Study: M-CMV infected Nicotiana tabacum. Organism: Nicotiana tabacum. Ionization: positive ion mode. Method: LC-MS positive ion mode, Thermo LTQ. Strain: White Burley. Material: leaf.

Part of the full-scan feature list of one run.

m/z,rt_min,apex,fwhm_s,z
614.0,5.32,3.3e4,3,-
506.2,5.32,2.9e4,2,-
149.1,5.32,2.2e4,3,-
992.8,5.32,1.8e4,6,-
567.5,5.32,1.7e4,4,-
598.2,5.32,1.7e4,2,-
378.4,5.32,1.3e4,6,-
905.5,5.33,2.1e4,6,-
352.3,5.33,1.4e4,6,-
647.0,5.33,1.3e4,4,-
351.4,5.34,2.0e4,6,-
601.2,5.34,1.8e4,4,-
523.9,5.34,1.5e4,2,-
686.9,5.35,1.9e4,6,-
347.1,5.35,1.8e4,5,-
566.3,5.35,1.7e4,3,-
570.1,5.35,1.7e4,4,-
915.0,5.35,1.3e4,3,-
977.7,5.35,3.4e4,4,1
483.5,5.35,2.8e4,4,1
957.8,5.35,1.4e4,5,-
421.4,5.36,4.6e4,2,-
415.4,5.36,1.4e4,4,-
793.8,5.37,2.6e4,5,-
766.3,5.37,2.2e4,17,-
276.2,5.37,2.2e4,9,-
274.2,5.37,2.0e4,8,-
195.2,5.37,1.8e4,10,-
973.6,5.37,1.7e4,2,-
371.4,5.37,1.6e4,4,-
398.5,5.37,1.4e4,4,-
243.2,5.37,1.4e4,3,-
982.9,5.37,1.4e4,3,-
427.5,5.37,1.3e4,5,-
879.7,5.38,6.1e4,7,-
550.8,5.38,4.3e4,2,1
200.2,5.38,3.2e4,3,-
461.5,5.38,2.1e4,4,-
975.6,5.38,1.7e4,5,-
212.2,5.38,1.7e4,3,-
746.2,5.38,1.7e4,4,-
803.2,5.38,1.5e4,5,-
826.3,5.38,1.5e4,5,-
463.7,5.38,1.4e4,3,-
999.6,5.38,1.4e4,4,-
830.9,5.38,1.4e4,3,-
794.9,5.38,4.4e4,3,-
904.5,5.38,4.2e4,3,1
860.7,5.38,2.6e4,7,-
394.5,5.38,1.6e4,6,-
972.6,5.38,1.5e4,5,-
386.1,5.39,5.3e4,1,-
369.3,5.39,4.0e4,2,1
311.3,5.39,3.3e4,2,-
387.4,5.39,3.0e4,2,-
439.6,5.39,2.7e4,2,-
641.7,5.39,2.6e4,2,-
385.3,5.39,1.9e4,5,-
193.1,5.39,1.7e4,3,-
917.4,5.39,1.6e4,4,-
883.6,5.39,1.4e4,5,-
598.6,5.39,1.4e4,3,-
861.7,5.40,2.6e4,6,-
230.3,5.40,2.2e4,2,-
716.1,5.40,2.2e4,6,-
717.4,5.40,2.2e4,3,-
827.8,5.40,1.8e4,11,-
388.4,5.40,1.4e4,11,-
960.5,5.40,7.1e4,3,1
715.2,5.40,7.0e4,2,1
633.5,5.40,6.7e4,4,-
391.3,5.40,4.5e4,7,1
206.2,5.40,3.5e4,2,-
338.0,5.40,3.2e4,4,-
878.2,5.40,2.4e4,3,-
419.5,5.40,2.2e4,3,-
910.7,5.40,2.1e4,14,-
390.4,5.40,1.9e4,8,-
833.7,5.40,1.7e4,14,-
902.6,5.40,1.6e4,7,-
719.3,5.40,1.6e4,5,-
259.3,5.40,1.5e4,6,-
599.4,5.40,1.4e4,5,-
397.2,5.41,6.9e4,2,-
323.3,5.41,6.8e4,3,-
903.9,5.41,4.1e4,2,-
420.1,5.41,3.7e4,3,-
791.7,5.41,3.3e4,2,-
882.7,5.41,2.3e4,7,-
231.3,5.41,2.3e4,3,-
179.2,5.41,2.0e4,2,-
854.4,5.41,1.9e4,3,1
723.4,5.41,1.7e4,2,-
575.5,5.41,1.7e4,3,-
541.6,5.41,1.5e4,2,-
238.2,5.41,1.5e4,6,-
576.5,5.42,2.6e4,2,-
627.7,5.42,2.6e4,2,-
934.3,5.42,2.2e4,3,-
606.8,5.42,2.1e4,2,-
852.5,5.42,2.1e4,4,-
816.5,5.42,2.1e4,3,1
481.0,5.43,4.7e4,3,-
628.6,5.43,3.7e4,2,-
631.1,5.43,3.2e4,3,-
601.8,5.43,2.6e4,3,-
286.4,5.43,2.5e4,14,-
631.9,5.43,2.1e4,10,-
816.9,5.43,2.0e4,5,1
740.5,5.43,1.6e4,11,-
389.1,5.43,1.6e4,3,-
445.5,5.43,3.4e4,6,-
945.8,5.43,2.4e4,3,1
587.5,5.43,1.9e4,4,-
664.4,5.43,1.8e4,9,1
300.3,5.44,6.7e4,2,-
939.9,5.44,6.1e4,4,1
345.4,5.44,4.9e4,2,-
904.9,5.44,4.4e4,8,-
772.7,5.44,3.1e4,4,1
637.7,5.44,3.0e4,3,-
641.9,5.44,2.3e4,7,-
820.8,5.44,2.3e4,5,-
819.8,5.44,2.2e4,4,-
485.5,5.44,1.9e4,2,-
741.7,5.44,1.7e4,6,-
621.6,5.44,1.7e4,15,1
924.7,5.44,1.4e4,7,-
537.5,5.45,4.5e4,2,-
532.4,5.45,3.0e4,2,1
642.5,5.45,2.3e4,7,-
241.2,5.45,1.6e4,6,-
463.3,5.45,1.4e4,6,-
814.2,5.45,1.6e4,3,-
931.8,5.46,4.2e4,3,-
122.9,5.46,2.6e4,4,-
728.8,5.46,2.5e4,4,1
353.4,5.46,2.3e4,2,-
825.8,5.46,1.8e4,8,-
878.5,5.46,1.7e4,3,-
781.6,5.46,1.6e4,3,-
863.7,5.46,1.6e4,7,-
612.5,5.46,1.5e4,2,-
348.4,5.46,1.5e4,4,-
258.3,5.46,1.3e4,13,-
904.7,5.47,3.0e4,8,-
934.6,5.47,2.7e4,5,-
976.2,5.47,2.6e4,3,-
647.6,5.47,2.3e4,8,-
239.3,5.47,2.2e4,3,-
643.6,5.47,2.2e4,15,1
774.8,5.47,2.0e4,7,-
787.0,5.47,1.9e4,2,-
648.7,5.47,1.7e4,5,-
297.3,5.47,1.7e4,8,-
857.9,5.47,1.6e4,2,-
689.7,5.47,1.6e4,5,1
834.6,5.47,1.4e4,6,1
752.8,5.47,1.3e4,5,-
975.2,5.47,1.3e4,3,-
105.1,5.48,3.1e4,4,-
853.9,5.48,2.7e4,12,-
769.6,5.48,2.4e4,7,-
881.6,5.48,2.4e4,4,-
837.8,5.48,1.7e4,3,-
949.8,5.48,1.7e4,4,1
900.8,5.48,1.7e4,8,-
979.8,5.48,1.5e4,9,-
344.3,5.48,1.5e4,3,-
299.2,5.48,5.8e4,2,-
578.3,5.48,5.6e4,2,-
607.3,5.48,3.7e4,2,1
601.9,5.48,3.2e4,2,-
315.5,5.48,3.0e4,4,-
628.4,5.48,2.7e4,3,-
601.4,5.48,2.4e4,5,-
314.3,5.48,1.8e4,10,-
600.1,5.48,1.6e4,8,-
625.0,5.48,1.5e4,3,-
798.7,5.48,1.4e4,9,-
930.1,5.48,1.3e4,4,-
397.2,5.49,3.9e4,1,-
638.5,5.49,3.4e4,7,-
684.7,5.49,3.3e4,3,1
233.3,5.49,2.9e4,2,-
394.3,5.49,2.5e4,3,-
231.3,5.49,2.1e4,3,-
215.3,5.49,2.0e4,2,-
179.2,5.49,1.7e4,3,-
602.5,5.49,1.7e4,3,-
999.6,5.49,1.6e4,7,-
794.5,5.49,6.3e4,4,1
600.8,5.49,3.0e4,3,-
768.5,5.49,2.9e4,8,-
639.8,5.49,1.8e4,5,-
651.6,5.49,1.6e4,3,-
713.8,5.49,1.3e4,6,-
640.6,5.50,3.8e4,4,-
878.1,5.50,2.9e4,2,-
612.3,5.50,2.2e4,4,-
